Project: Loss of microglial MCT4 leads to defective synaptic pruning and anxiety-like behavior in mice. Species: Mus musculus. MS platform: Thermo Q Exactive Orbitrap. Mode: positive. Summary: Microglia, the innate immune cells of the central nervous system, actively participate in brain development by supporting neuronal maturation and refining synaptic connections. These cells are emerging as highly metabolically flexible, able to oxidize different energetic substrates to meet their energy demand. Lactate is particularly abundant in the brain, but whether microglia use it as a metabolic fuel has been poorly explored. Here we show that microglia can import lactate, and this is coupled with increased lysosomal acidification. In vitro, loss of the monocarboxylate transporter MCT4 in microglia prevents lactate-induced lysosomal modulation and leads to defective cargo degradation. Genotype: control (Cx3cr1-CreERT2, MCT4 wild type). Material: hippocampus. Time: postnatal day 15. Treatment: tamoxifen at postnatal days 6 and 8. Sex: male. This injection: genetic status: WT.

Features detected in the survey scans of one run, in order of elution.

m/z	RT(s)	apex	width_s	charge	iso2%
90.507	154	2.5e3	6	-	-
122.925	154	2.6e4	6	-	-
84.911	154	2.9e3	4	-	-
242.248	155	2.8e4	3	-	-
89.507	155	1.1e4	9	-	-
224.988	155	3.7e3	5	-	-
103.955	155	3.1e4	6	-	-
105.954	155	1.6e4	4	-	-
217.105	155	8.2e3	6	-	-
173.079	155	8.1e3	6	-	-
258.900	155	7.9e3	6	-	-
145.979	155	6.9e3	10	-	-
233.079	155	5.8e3	5	-	-
84.731	155	5.1e3	5	-	-
375.215	155	4.7e3	5	-	-
115.070	155	4.5e3	7	-	-
155.155	155	4.5e3	6	-	-
189.053	155	4.2e3	5	-	-
101.074	155	3.1e3	3	-	-
198.128	155	2.7e3	3	-	-
151.123	155	2.5e3	4	-	-
272.126	155	2.4e3	5	-	-
130.087	155	2.1e3	19	-	-
305.248	156	2.0e4	2	-	-
359.167	156	8.4e3	2	-	-
397.347	156	6.7e3	3	1	-
745.592	156	2.6e3	15	-	-
226.159	156	2.5e3	7	-	-
352.322	156	2.3e3	3	-	-
228.233	157	5.6e3	3	-	-
132.035	157	2.6e3	12	-	-
864.647	157	2.1e3	18	-	-
111.020	158	1.7e4	25	-	-
760.528	158	3.4e3	6	-	-
85.505	158	2.5e3	3	-	-
110.020	158	9.9e4	5	-	-
256.264	158	1.8e4	2	-	-
111.520	158	1.5e4	4	-	-
179.093	158	1.0e4	4	-	-
772.585	158	2.9e3	32	-	-
268.264	159	9.1e4	2	1	-
300.290	159	1.0e4	3	-	-
87.173	159	4.0e3	5	-	-
768.555	159	1.2e5	27	1	-
124.087	159	1.1e5	3	-	-
502.293	159	9.8e4	4	1	4
84.508	159	6.5e4	4	-	-
763.595	159	3.1e4	28	1	-
84.619	159	3.1e4	9	-	-
747.610	159	1.2e4	6	-	-
796.585	159	1.1e4	28	-	-
274.873	159	1.0e4	4	-	-
81.617	159	7.7e3	13	-	-
839.636	159	7.6e3	28	-	-
87.399	159	7.1e3	6	-	-
89.617	159	6.8e3	7	-	-
84.731	159	6.7e3	8	-	-
760.643	159	6.4e3	11	-	-
90.177	159	5.8e3	3	-	-
85.393	159	5.7e3	10	-	-
431.757	159	5.5e3	5	-	-
290.847	159	5.2e3	4	-	-
822.530	159	5.1e3	5	-	-
354.319	159	4.9e3	5	-	-
534.296	159	4.8e3	7	-	-
771.568	159	4.5e3	18	-	-
737.579	159	4.5e3	15	-	-
452.278	159	4.4e3	5	-	-
81.729	159	3.8e3	8	-	-
256.152	159	3.6e3	4	-	-
733.613	159	3.6e3	13	-	-
226.952	159	3.6e3	11	-	-
87.510	159	3.2e3	6	-	-
185.115	159	3.1e3	3	-	-
101.068	159	2.9e3	10	-	-
679.511	159	2.4e3	6	-	-
148.112	159	2.4e3	11	-	-
519.326	159	2.3e3	4	-	-
748.580	159	2.2e3	18	-	-
120.026	159	2.2e3	6	-	-
746.570	160	1.3e4	13	-	-
718.575	160	6.6e3	13	-	-
466.329	160	6.4e3	11	-	-
759.573	160	5.3e3	13	-	-
419.250	160	5.0e3	9	-	-
85.169	160	3.0e3	4	-	-
89.729	160	2.8e3	6	-	-
114.066	160	8.9e4	2	-	-
86.097	160	2.2e4	4	-	-
326.306	160	1.2e4	2	-	-
98.984	160	9.0e3	39	-	-
89.507	160	7.8e3	4	-	-
105.110	160	4.6e3	10	-	-
881.517	160	3.4e3	5	-	-
158.964	160	2.6e3	12	-	-
780.588	160	2.2e3	33	-	-
556.304	161	3.4e3	2	-	-
429.271	161	2.3e3	3	-	-
408.759	161	2.2e3	5	-	-
496.340	162	2.4e5	16	1	4
124.087	162	9.4e4	4	-	-
74.071	162	4.5e4	7	-	-
731.607	162	2.0e4	27	-	-
84.057	162	1.8e4	4	-	-
89.617	162	4.9e3	6	-	-
132.034	162	2.8e3	8	-	-
89.507	162	6.1e3	2	-	-
165.983	163	2.4e3	8	-	-
69.045	163	4.5e4	3	-	-
369.353	163	2.8e3	10	-	-
101.071	164	4.6e5	2	-	-
124.087	164	9.9e4	4	-	-
564.535	164	5.7e4	9	1	8
74.097	164	1.7e4	4	-	-
89.507	164	6.5e3	2	-	-
85.169	164	4.4e3	6	-	-
586.517	164	3.7e3	8	-	-
85.057	164	3.2e3	4	-	-
528.309	164	2.9e3	6	-	-
547.528	165	3.8e3	7	-	-
221.994	165	2.4e3	47	-	-
87.835	165	3.0e3	6	-	-
356.353	166	4.9e3	3	-	-
594.377	166	3.3e3	17	-	-
783.071	166	2.3e3	7	-	-
133.530	166	2.3e3	5	-	-
89.507	167	8.3e3	6	-	-
114.066	168	5.7e4	2	-	-
840.554	168	2.7e4	16	1	21
546.525	168	7.5e3	10	-	-
178.991	168	5.6e3	25	-	-
518.322	168	5.6e3	18	1	-
769.593	168	3.3e3	36	-	-
81.729	168	3.1e3	7	-	-
84.944	168	2.9e3	19	-	-
172.976	168	2.6e3	19	-	-
430.238	168	2.2e3	6	-	-
881.516	168	2.1e3	10	-	-
808.586	168	3.0e5	29	1	-
810.601	168	2.6e5	29	1	-
256.264	168	2.6e5	2	1	-
764.523	168	2.3e5	14	1	-
105.042	168	1.9e5	9	-	-
766.538	168	1.2e5	16	1	-
790.539	168	9.1e4	14	1	-
110.020	168	8.4e4	5	-	-
84.508	168	5.1e4	5	-	-
740.523	168	4.0e4	14	1	18
746.606	168	2.4e4	21	-	-
84.619	168	2.3e4	7	-	-
87.062	168	2.1e4	29	-	-
770.562	168	1.6e4	27	-	-
89.841	168	1.5e4	22	-	-
84.945	168	1.2e4	14	-	-
731.542	168	1.1e4	29	-	-
90.065	168	1.1e4	13	-	-
760.514	168	7.5e3	33	-	-
89.953	168	7.3e3	17	-	-
110.522	168	6.7e3	6	-	-
85.057	168	6.1e3	7	-	-
89.617	168	5.3e3	5	-	-
85.169	168	5.2e3	10	-	-
84.731	168	5.1e3	4	-	-
90.177	168	5.0e3	5	-	-
87.398	168	4.9e3	7	-	-
87.836	168	4.8e3	7	-	-
774.601	168	4.3e3	12	1	-
85.393	168	4.1e3	3	-	-
89.729	168	2.9e3	12	-	-
885.547	168	2.9e3	17	-	-
87.510	168	2.7e3	7	-	-
85.281	168	2.6e3	6	-	-
814.630	169	6.1e3	28	-	-
87.173	169	3.5e3	11	-	-
101.067	169	2.9e3	8	-	-
838.538	169	2.6e3	4	-	-
69.045	169	5.4e4	4	-	-
837.620	169	9.6e3	16	-	-
747.573	169	5.1e3	19	-	-
118.065	169	4.1e3	3	-	-
787.508	169	4.1e3	11	-	-
720.554	169	3.8e3	21	-	-
702.543	169	2.8e3	11	-	-
142.123	169	2.5e3	4	-	-
72.043	169	2.4e3	3	-	-
745.592	169	2.1e3	19	-	-
104.107	170	1.3e5	2	-	-
265.253	170	6.7e4	2	1	-
86.096	170	5.6e4	2	-	-
102.091	170	3.9e4	2	-	-
90.977	170	2.3e4	4	-	-
84.057	170	2.1e4	7	-	-
247.242	170	2.0e4	2	-	-
342.337	170	1.3e4	3	-	-
70.568	170	1.2e4	2	-	-
88.112	170	5.7e3	6	-	-
132.003	170	5.2e3	6	-	-
140.082	170	4.2e3	3	-	-
112.021	170	3.1e3	8	-	-
302.215	170	2.7e3	3	-	-
395.368	170	2.7e3	5	-	-
326.887	170	2.6e3	12	-	-
354.319	170	4.6e3	6	-	-
144.982	171	7.0e5	5	-	-
267.268	171	6.2e3	4	1	-
631.114	171	6.1e3	6	1	-
122.547	172	7.5e3	10	-	-
409.725	172	3.3e3	8	-	-
610.185	172	3.0e4	9	1	41
830.569	172	1.6e4	11	-	-
105.954	172	1.6e4	10	-	-
558.319	172	1.1e4	4	1	-
184.074	172	1.0e4	9	-	-
786.506	172	7.9e3	13	-	-
156.042	172	5.9e3	10	-	-
795.573	172	5.1e3	9	-	-
206.886	172	4.8e3	14	-	-
528.309	172	4.8e3	5	-	-
84.731	172	4.8e3	5	-	-
90.177	172	4.6e3	6	-	-
87.173	172	3.7e3	5	-	-
272.258	172	3.6e3	7	-	-
719.578	172	3.1e3	10	-	-
622.408	172	2.7e3	14	-	-
840.641	172	2.3e3	7	-	-
146.981	173	4.6e5	7	-	-
74.071	173	7.6e4	2	-	-
748.528	173	7.6e4	26	1	-
812.610	173	4.5e4	29	-	-
86.951	173	3.2e4	3	-	-
103.955	173	2.9e4	5	-	-
776.559	173	2.6e4	25	1	-
84.619	173	2.1e4	9	-	-
762.509	173	1.0e4	8	1	-
105.110	173	8.9e3	2	-	-
732.610	173	8.4e3	26	-	-
258.900	173	8.4e3	15	-	-
173.079	173	7.7e3	4	-	-
144.977	173	7.3e3	17	-	-
110.522	173	7.1e3	5	-	-
242.926	173	6.7e3	14	-	-
144.988	173	6.6e3	6	-	-
81.617	173	6.1e3	6	-	-
145.980	173	6.0e3	5	-	-
800.545	173	5.6e3	4	-	-
89.617	173	5.6e3	10	-	-
217.105	173	5.5e3	5	-	-
760.643	173	5.3e3	8	-	-
85.057	173	5.2e3	4	-	-
375.215	173	5.0e3	5	-	-
81.988	173	4.6e3	5	-	-
290.847	173	4.5e3	17	-	-
802.479	173	4.1e3	12	-	-
155.154	173	4.0e3	6	-	-
85.393	173	3.8e3	4	-	-
666.604	173	3.7e3	14	1	-
184.069	173	3.6e3	16	-	-
256.152	173	3.6e3	10	-	-
83.168	173	3.6e3	8	-	-
189.053	173	3.3e3	6	-	-
233.079	173	2.4e3	12	-	-
65.019	173	2.4e3	11	-	-
85.281	173	2.3e3	7	-	-
850.559	173	3.4e3	9	-	-
410.848	173	3.4e3	12	-	-
866.528	173	3.3e3	7	-	-
426.822	173	3.2e3	7	-	-
394.875	173	2.3e3	15	-	-
89.841	174	1.1e4	9	-	-
87.836	174	3.4e3	3	-	-
111.522	174	3.0e3	5	-	-
226.180	174	5.0e3	2	-	-
275.278	174	3.1e3	7	-	-
412.252	174	3.1e3	3	-	-
280.264	174	2.3e3	5	-	-
86.096	175	3.2e4	4	-	-
411.362	175	7.3e3	3	-	-
89.507	175	5.5e3	5	-	-
290.269	175	4.8e3	9	-	-
381.316	175	5.3e3	5	-	-
87.173	175	3.1e3	4	-	-
85.393	175	3.0e3	4	-	-
819.573	175	3.0e3	7	-	-
81.729	175	2.4e3	5	-	-
130.087	175	2.1e3	27	-	-
146.981	176	3.3e5	3	-	-
856.584	176	3.5e3	13	-	-
140.082	176	3.8e4	2	-	-
179.093	176	2.4e4	3	-	-
383.331	176	1.8e4	5	1	-
83.058	176	1.5e4	3	-	-
90.065	176	8.6e3	7	-	-
85.057	176	3.6e3	3	-	-
132.056	176	3.2e3	7	-	-
226.952	176	2.5e3	15	-	-
101.071	177	5.4e5	19	-	-
170.097	177	3.8e5	17	-	-
105.042	177	3.6e5	5	-	-
153.139	177	9.4e4	20	-	-
114.066	177	9.3e4	5	1	-
110.020	177	7.6e4	11	-	-
79.990	177	3.9e4	4	-	-
122.925	177	3.4e4	5	-	-
74.097	177	2.3e4	11	-	-
84.057	177	2.0e4	7	-	-
76.039	177	1.9e4	11	-	-
274.274	177	1.6e4	9	-	-
274.873	177	1.1e4	15	-	-
754.538	177	6.5e3	24	1	-
530.324	177	6.1e3	7	1	-
124.923	177	5.7e3	4	-	-
84.731	177	4.3e3	3	-	-
90.177	177	4.2e3	3	-	-
84.911	177	4.0e3	4	-	-
75.055	177	2.8e3	26	-	-
136.048	177	2.4e3	14	-	-
270.279	177	9.5e4	2	1	-
772.528	177	1.6e4	16	1	-
106.951	177	1.2e4	4	-	-
836.522	177	8.8e3	7	1	-
190.912	177	6.1e3	5	-	-
144.988	177	5.1e3	8	-	-
89.507	177	4.7e3	3	-	-
301.285	177	4.0e3	6	-	-
824.557	177	3.9e3	17	-	-
174.938	177	3.2e3	11	-	-
87.173	177	3.0e3	13	-	-
826.570	177	2.7e3	6	-	-
276.872	177	2.7e3	11	-	-
358.835	177	2.6e3	8	-	-
158.964	177	2.5e3	5	-	-
228.196	178	8.5e3	2	-	-
146.981	178	3.4e5	2	-	-
69.045	178	7.0e4	4	-	-
550.629	178	4.0e3	8	-	-
152.057	178	2.2e3	30	-	-
866.530	178	2.2e3	3	-	-
369.352	179	6.6e4	6	1	5
798.542	179	3.0e4	5	1	-
820.526	179	2.3e4	4	1	-
846.541	179	1.1e4	2	1	-
848.558	179	8.3e3	3	1	-
844.526	179	5.7e3	3	1	-
298.347	179	3.1e3	12	-	-
152.022	180	7.9e3	2	-	-
138.058	180	3.0e3	14	-	-
85.076	180	2.4e3	15	-	-
89.068	180	2.3e3	9	-	-
84.044	180	3.3e4	8	-	-
74.097	180	2.0e4	8	-	-
397.325	180	3.2e3	6	-	-
84.731	180	3.1e3	3	-	-
116.071	180	2.6e3	23	-	-
132.035	180	2.4e3	4	-	-
226.159	180	2.3e3	10	-	-
478.836	180	2.2e3	5	-	-
170.097	181	3.7e5	7	-	-
523.359	181	6.2e3	14	-	-
358.217	181	5.4e3	10	-	-
256.264	181	4.5e3	3	-	-
89.507	181	4.3e3	5	-	-
90.177	181	3.5e3	3	-	-
114.055	181	2.5e3	18	-	-
87.836	181	2.4e3	14	-	-
85.393	181	2.3e3	7	-	-
85.169	181	2.3e3	5	-	-
125.084	181	2.2e3	6	-	-
146.981	182	2.7e5	5	-	-
366.373	182	8.6e4	4	1	4
284.295	182	4.6e4	3	1	-
86.059	182	2.5e3	5	-	-
144.974	182	2.2e3	5	-	-
101.074	183	4.6e3	4	-	-
110.020	183	6.0e4	4	-	-
384.348	183	2.3e4	3	1	-
296.295	183	1.7e4	2	-	-
338.342	183	1.3e4	3	1	-
230.248	183	4.7e3	8	-	-
138.058	183	4.2e3	5	-	-
406.330	183	3.0e3	3	-	-
87.398	183	2.5e3	2	-	-
84.731	183	2.5e3	5	-	-
101.075	184	4.7e3	7	-	-
81.045	185	1.4e5	2	-	-
140.082	185	6.7e4	2	-	-
100.063	185	5.1e4	3	1	-
99.055	185	4.5e4	3	-	-
85.040	185	4.3e4	2	-	-
179.093	185	2.1e4	2	-	-
71.061	185	1.7e4	3	-	-
95.060	185	1.6e4	2	-	-
98.071	185	1.0e4	2	-	-
117.066	185	6.5e3	3	-	-
628.197	185	3.3e3	2	-	-
89.729	185	2.3e3	5	-	-
146.981	186	2.5e5	3	-	-
144.988	186	3.8e3	4	-	-
664.457	186	3.4e3	8	-	-
454.293	186	3.3e3	10	-	-
226.159	186	3.2e3	30	-	-
